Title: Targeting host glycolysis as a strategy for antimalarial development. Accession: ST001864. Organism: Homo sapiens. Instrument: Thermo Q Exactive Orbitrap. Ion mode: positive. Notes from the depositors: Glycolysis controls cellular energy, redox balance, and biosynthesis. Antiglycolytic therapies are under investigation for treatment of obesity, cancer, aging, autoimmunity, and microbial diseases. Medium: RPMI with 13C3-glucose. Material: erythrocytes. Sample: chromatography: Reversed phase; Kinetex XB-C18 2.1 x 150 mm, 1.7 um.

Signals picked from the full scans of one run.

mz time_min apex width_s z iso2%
166.087 1.26 5.8e6 9 - -
658.612 1.26 4.2e6 8 - -
757.553 1.26 3.3e6 9 - -
188.071 1.26 2.3e6 10 - -
721.002 1.26 1.7e6 6 - -
891.004 1.26 1.6e6 5 - -
205.098 1.26 1.4e6 7 - -
687.728 1.26 1.3e6 9 - -
838.887 1.26 1.2e6 10 - -
840.556 1.26 1.1e6 10 - -
797.529 1.26 9.3e5 10 - -
755.349 1.26 8.6e5 4 - -
795.367 1.26 7.6e5 4 - -
686.639 1.26 7.0e5 4 - -
689.046 1.26 5.9e5 8 - -
614.360 1.26 5.4e5 3 - -
81.018 1.27 8.6e7 3 - -
721.240 1.27 9.1e6 9 - -
688.458 1.27 7.5e6 9 - -
688.412 1.27 5.5e6 10 - -
721.480 1.27 4.5e6 8 - -
658.787 1.27 3.0e6 8 - -
144.988 1.27 2.0e6 4 - -
796.370 1.27 1.9e6 4 - -
756.549 1.27 1.8e6 9 - -
796.791 1.27 1.5e6 10 - -
631.085 1.27 1.5e6 6 - -
796.318 1.27 1.3e6 9 - -
754.952 1.27 1.2e6 6 - -
794.054 1.27 1.2e6 8 - -
755.151 1.27 1.1e6 11 - -
256.960 1.27 8.7e5 4 - -
793.161 1.27 7.0e5 6 - -
761.049 1.27 6.1e5 8 - -
80.137 1.27 4.8e5 5 - -
757.252 1.28 9.0e6 8 - -
721.193 1.28 7.9e6 9 - -
796.896 1.28 6.7e6 9 - -
721.527 1.28 3.9e6 6 - -
841.057 1.28 3.5e6 9 1 -
